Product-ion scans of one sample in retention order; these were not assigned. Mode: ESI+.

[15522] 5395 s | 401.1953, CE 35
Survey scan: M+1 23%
123.006	35
139.048	4
145.002	5
150.958	9
153.010	7
154.997	6
157.104	6
167.031	4
169.048	100
174.967	11
184.971	23
187.153	4
211.202	5
213.014	9
215.090	11
225.200	5
229.268	6
283.174	6
313.250	17
317.303	9
331.221	8
339.180	13
383.284	18

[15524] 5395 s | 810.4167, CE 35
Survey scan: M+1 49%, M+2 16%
496.397	11
497.437	16
645.453	11
663.262	17
717.580	9
735.544	4
792.329	100

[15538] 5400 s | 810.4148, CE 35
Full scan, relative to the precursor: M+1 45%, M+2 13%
496.484	5
497.493	10
645.365	11
663.320	20
717.649	8
735.383	5
791.711	18
792.503	100

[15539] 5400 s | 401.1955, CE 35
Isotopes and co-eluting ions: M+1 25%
122.996	31
150.972	9
153.092	4
155.052	5
157.113	4
168.971	100
171.105	5
175.116	8
183.040	4
185.033	17
199.074	4
211.230	8
213.070	8
215.105	10
225.205	5
229.156	4
253.254	4
255.122	4
283.271	4
313.253	20
317.183	10
339.343	9
382.664	9
383.346	15

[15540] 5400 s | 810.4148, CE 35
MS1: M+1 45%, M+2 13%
645.421	10
663.342	17
664.352	4
681.314	4
717.479	7
735.508	5
792.405	100
793.508	27

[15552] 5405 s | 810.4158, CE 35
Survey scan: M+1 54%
497.443	6
645.394	11
663.361	14
717.579	7
774.352	4
792.351	100

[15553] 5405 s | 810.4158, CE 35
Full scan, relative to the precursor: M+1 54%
645.441	11
663.388	18
717.487	8
735.526	4
792.415	100
793.457	26

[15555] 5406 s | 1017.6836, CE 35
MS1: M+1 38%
478.447	33
496.389	100
504.389	28
510.328	12
522.446	56
625.409	7
679.503	15
981.067	7
998.544	5
999.636	13

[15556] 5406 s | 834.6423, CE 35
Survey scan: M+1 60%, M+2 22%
419.431	10
496.472	100

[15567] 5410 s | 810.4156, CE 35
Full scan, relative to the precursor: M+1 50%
645.392	9
663.260	19
664.387	5
717.449	8
735.561	5
792.405	100
793.539	31

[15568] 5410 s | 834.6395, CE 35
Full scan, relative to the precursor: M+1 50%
419.437	11
496.441	100

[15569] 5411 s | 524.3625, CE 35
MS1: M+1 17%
184.049	97
185.043	37
186.117	28
504.575	4
505.615	24
506.458	100

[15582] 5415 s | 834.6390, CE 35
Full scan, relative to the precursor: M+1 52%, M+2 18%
419.454	11
496.541	100

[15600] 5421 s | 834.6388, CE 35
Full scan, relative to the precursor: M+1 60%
419.346	8
496.466	100
497.457	26

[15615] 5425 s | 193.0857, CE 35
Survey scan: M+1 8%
107.032	5
135.018	28
163.003	57
165.003	100

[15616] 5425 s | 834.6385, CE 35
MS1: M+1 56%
419.402	9
496.475	100
497.488	22

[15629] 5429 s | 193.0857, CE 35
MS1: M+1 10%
106.993	6
135.028	30
163.035	59
164.988	100

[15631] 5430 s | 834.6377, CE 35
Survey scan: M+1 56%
419.401	9
496.491	100
497.538	19

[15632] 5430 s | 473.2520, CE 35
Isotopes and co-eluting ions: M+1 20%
163.116	4
193.129	7
283.171	4
301.160	10
311.195	14
329.284	53
373.342	7
391.338	10
393.392	8
401.268	6
403.385	100
409.344	6
419.279	21
421.222	44
437.295	64
455.344	34

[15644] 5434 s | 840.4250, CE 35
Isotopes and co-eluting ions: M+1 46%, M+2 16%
489.454	5
531.455	34
608.397	5
678.893	10
679.539	65
693.443	26
711.388	100
765.450	33
779.631	5
796.653	5
808.596	7
822.511	11

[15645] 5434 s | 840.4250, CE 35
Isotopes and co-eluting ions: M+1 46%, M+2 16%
531.462	29
532.509	8
679.538	61
680.621	21
693.462	23
694.498	9
711.436	100
712.566	25
765.498	28
766.590	9
779.520	6
796.527	5
808.528	6
822.488	10
823.562	5

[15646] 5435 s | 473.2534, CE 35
193.116	9
199.118	4
301.254	8
311.206	12
329.274	56
373.359	5
391.311	12
393.236	5
403.384	100
409.264	5
419.300	24
421.283	42
436.714	4
437.318	53
454.655	16
455.324	30

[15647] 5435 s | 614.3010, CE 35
207.227	13
281.037	13
355.350	16
358.146	31
371.291	11
383.356	12
421.257	16
443.419	11
483.491	13
497.774	11
514.444	37
525.130	11
527.063	13
531.048	17
539.997	14
541.259	14
545.505	16
546.388	12
553.506	14
568.127	21
569.593	17
574.645	15
579.370	12
581.911	13
595.409	68
596.458	100
597.382	21
604.849	30

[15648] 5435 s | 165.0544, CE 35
67.029	9
68.951	7
76.956	20
79.027	74
91.082	6
93.941	5
95.016	6
104.985	9
107.051	100
109.105	13
119.112	4
121.926	23
123.163	6
132.959	7
135.021	74
137.048	83
146.877	24
149.959	16

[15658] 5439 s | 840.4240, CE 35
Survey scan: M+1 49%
489.469	4
499.491	4
531.424	32
608.536	4
679.520	73
692.913	5
693.519	26
710.590	12
711.458	100
765.438	32
779.380	8
796.612	6
808.605	6
822.503	9

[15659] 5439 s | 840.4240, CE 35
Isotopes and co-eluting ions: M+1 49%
531.482	28
532.484	7
679.525	59
680.584	15
693.510	25
694.470	7
711.434	100
712.569	20
765.472	28
766.519	6
779.580	4
796.588	5
808.508	5
822.497	8

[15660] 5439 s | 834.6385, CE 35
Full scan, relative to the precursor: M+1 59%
419.391	10
496.466	100

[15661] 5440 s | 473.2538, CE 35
163.180	5
193.106	7
283.077	6
301.149	8
311.303	14
329.189	57
373.265	5
381.291	4
391.339	10
393.402	8
401.407	5
403.278	100
419.315	20
421.268	47
427.200	6
437.341	66
454.711	11
455.333	28

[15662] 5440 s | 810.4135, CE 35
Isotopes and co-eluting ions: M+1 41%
310.189	10
313.296	6
419.270	8
482.419	4
496.517	28
497.424	42
498.595	10
500.549	16
501.512	13
537.578	5
542.703	4
612.531	5
630.554	7
645.486	18
662.574	8
663.453	34
671.648	5
680.354	12
681.346	10
689.557	4
717.420	16
735.560	19
764.722	5
765.744	7
774.422	7
777.701	4
791.745	44
792.453	100

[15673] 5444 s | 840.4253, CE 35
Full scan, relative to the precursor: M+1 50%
531.443	33
608.536	5
679.506	83
693.436	37
710.731	10
711.467	100
765.456	36
796.663	6
808.521	6
822.536	8

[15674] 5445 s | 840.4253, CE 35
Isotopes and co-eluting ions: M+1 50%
531.472	26
532.533	8
608.376	4
679.537	58
680.553	20
693.496	24
694.540	9
711.463	100
712.505	23
765.506	26
766.603	10
779.536	5
808.551	4
822.546	7

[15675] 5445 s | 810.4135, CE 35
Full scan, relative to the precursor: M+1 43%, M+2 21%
310.234	18
483.490	7
496.543	22
497.540	14
498.557	6
500.590	9
501.460	4
558.539	5
568.430	5
612.537	7
630.612	4
645.335	15
663.396	15
671.545	4
680.642	8
681.402	8
717.451	10
735.589	9
774.678	6
778.698	5
791.582	16
792.441	100

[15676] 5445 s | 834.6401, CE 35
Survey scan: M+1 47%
419.399	11
496.437	100
817.001	5

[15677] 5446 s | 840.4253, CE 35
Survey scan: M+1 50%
531.578	11
532.479	27
533.481	6
609.376	4
679.702	18
680.522	59
681.635	17
693.498	4
694.514	26
695.519	8
711.675	24
712.489	100
713.466	25
766.476	35
767.675	8
780.604	5
797.621	6
809.489	5
823.521	10
824.661	6

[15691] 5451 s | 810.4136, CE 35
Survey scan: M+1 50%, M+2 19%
310.159	21
483.425	8
496.550	12
497.581	21
500.536	8
501.467	8
558.595	7
568.309	8
612.301	12
630.571	4
645.262	12
648.523	6
663.373	14
680.497	8
681.363	6
689.452	4
717.353	14
735.209	7
736.141	7
748.565	4
774.650	9
791.776	23
792.476	100

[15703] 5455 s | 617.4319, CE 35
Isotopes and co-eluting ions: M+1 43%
227.148	6
283.246	5
288.247	100
311.321	6
325.316	6
349.403	5
388.388	8
409.362	16
421.393	11
423.413	79
443.332	5
444.540	5
453.216	5
461.396	18
465.414	8
478.480	5
487.516	7
540.581	6
554.458	5
572.506	5
573.585	8
575.529	9
581.394	6
582.486	11
585.629	7
598.628	10
599.572	40
600.528	10

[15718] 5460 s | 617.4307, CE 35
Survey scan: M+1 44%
213.149	5
283.291	6
288.216	100
297.310	5
349.259	7
388.358	9
405.421	5
421.449	20
423.461	97
431.486	5
432.412	4
453.352	8
460.498	5
461.420	20
465.444	7
478.430	5
479.431	7
517.498	5
540.567	7
544.465	10
554.582	7
558.685	5
573.580	7
575.607	14
582.567	12
585.536	11
599.595	46
600.641	12

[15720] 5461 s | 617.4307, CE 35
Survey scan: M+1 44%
187.038	5
213.160	7
288.255	100
289.259	16
325.260	6
349.354	7
363.403	4
388.396	9
406.369	5
409.424	6
420.424	4
422.674	10
423.432	88
424.424	30
461.418	15
462.470	5
465.296	6
479.400	6
500.449	5
544.578	8
558.513	5
573.728	9
575.484	10
582.647	8
585.517	9
586.539	4
599.594	32
600.540	25

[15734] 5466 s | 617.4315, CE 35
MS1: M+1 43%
213.125	5
283.089	8
288.328	100
297.287	5
311.277	5
349.322	6
388.315	9
421.445	14
423.404	95
444.515	5
449.379	5
453.354	5
461.489	18
465.410	11
473.291	5
479.440	6
487.366	5
540.601	7
544.503	6
554.597	5
572.580	5
573.674	6
575.382	12
582.635	8
585.576	9
598.879	8
599.625	39
600.631	13

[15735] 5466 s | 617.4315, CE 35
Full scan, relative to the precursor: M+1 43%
288.267	96
326.363	5
349.267	5
388.441	5
421.430	14
423.406	100
424.506	29
453.396	5
460.421	7
461.414	18
462.422	5
465.355	6
473.529	5
479.486	7
487.514	6
540.642	6
544.538	5
554.573	5
557.911	7
572.605	6
573.571	9
575.626	11
576.618	5
582.672	9
585.524	10
589.665	5
599.564	32
600.535	29

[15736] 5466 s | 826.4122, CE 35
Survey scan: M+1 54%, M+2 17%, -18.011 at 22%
445.477	23
463.439	27
499.409	39
517.476	28
528.516	22
546.516	16
556.519	14
574.462	35
582.551	10
592.654	21
618.269	14
628.618	29
646.477	90
674.460	20
679.368	16
680.503	34
705.388	30
723.443	14
733.419	36
751.558	46
764.466	12
769.626	15
770.605	13
780.613	15
790.510	14
798.616	35
807.821	47
808.614	100

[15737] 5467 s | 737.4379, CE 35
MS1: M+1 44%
405.100	5
419.410	10
543.534	5
555.452	6
572.520	11
590.492	7
641.251	5
657.721	10
684.613	5
689.426	4
691.516	6
701.531	100
702.641	4
718.914	16
719.626	47

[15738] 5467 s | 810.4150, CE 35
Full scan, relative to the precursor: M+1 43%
277.205	17
286.206	15
331.318	8
372.254	10
403.183	20
404.354	7
421.132	12
433.335	7
445.529	7
498.604	7
501.559	8
503.603	9
516.324	14
517.350	7
558.425	9
559.485	7
562.324	25
563.410	9
580.226	14
630.661	10
663.458	13
664.623	8
717.516	7
735.456	11
774.614	17
775.615	6
792.483	100
793.521	71

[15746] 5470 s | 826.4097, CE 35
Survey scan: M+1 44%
445.441	33
463.500	23
481.518	12
499.491	21
516.551	10
517.450	14
528.345	15
546.508	13
556.476	16
574.558	46
592.501	28
610.428	16
628.668	29
646.507	100
674.494	23
679.605	16
680.455	16
687.564	17
705.465	33
723.521	12
733.515	38
751.480	50
769.410	11
780.195	15
790.656	10
798.593	26
807.715	31
808.563	89

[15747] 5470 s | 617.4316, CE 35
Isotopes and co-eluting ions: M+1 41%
283.200	6
288.270	100
289.234	13
297.208	5
307.209	5
363.168	5
388.298	6
405.388	7
421.398	9
423.342	98
424.501	28
443.953	6
445.220	5
453.378	10
459.428	6
461.533	15
465.497	5
478.490	6
479.436	5
544.437	7
558.278	7
572.675	6
573.592	7
575.676	11
582.559	6
585.543	9
599.578	37
600.615	30

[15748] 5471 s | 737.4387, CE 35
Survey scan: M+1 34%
405.310	4
419.345	16
459.429	4
543.609	6
571.827	5
572.474	26
590.564	7
657.404	7
684.647	10
691.647	7
701.541	100
702.635	5
719.454	61

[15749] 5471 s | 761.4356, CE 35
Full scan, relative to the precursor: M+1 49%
391.234	4
409.406	100
743.511	6

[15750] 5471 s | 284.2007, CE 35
129.992	10
156.040	16
157.079	41
158.034	6
172.059	4
184.105	7
185.017	7
186.137	10
199.159	4
200.164	7
242.191	6
256.236	100
266.233	24
267.183	5

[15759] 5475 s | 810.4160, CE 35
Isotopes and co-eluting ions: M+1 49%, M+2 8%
286.134	4
331.281	7
403.294	4
421.437	5
497.441	7
501.610	5
516.276	7
517.502	6
562.506	9
612.615	5
645.513	7
663.422	13
681.099	4
689.583	7
716.923	5
717.594	16
735.482	13
748.435	6
774.655	5
791.645	20
792.466	100

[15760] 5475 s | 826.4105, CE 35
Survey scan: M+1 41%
462.389	15
463.491	24
480.751	13
499.404	32
516.616	14
517.570	31
528.375	16
546.598	13
556.495	15
574.474	60
582.565	19
592.564	25
610.509	12
628.035	11
628.656	26
646.497	90
674.527	22
680.444	32
687.457	15
697.467	12
705.625	40
723.386	25
733.353	14
751.570	54
782.506	16
798.499	34
807.570	30
808.545	100

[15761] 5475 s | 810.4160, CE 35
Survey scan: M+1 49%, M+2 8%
274.194	5
310.035	5
331.226	8
403.362	4
503.484	4
519.423	6
562.415	4
645.451	8
663.442	16
681.143	5
717.487	15
718.525	7
735.570	7
736.356	4
774.556	7
792.476	100
793.515	40

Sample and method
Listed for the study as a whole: Petroselinum crispum, blank sample
Mass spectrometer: LTQ-FT (Thermo Fisher Scientific)
This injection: treatment: cultivation shelf grown, 34S labeled; organism: Petroselinum crispum; cultivar: Paramount; tissue: root
Project: LC-MS analysis of parsley
Accession: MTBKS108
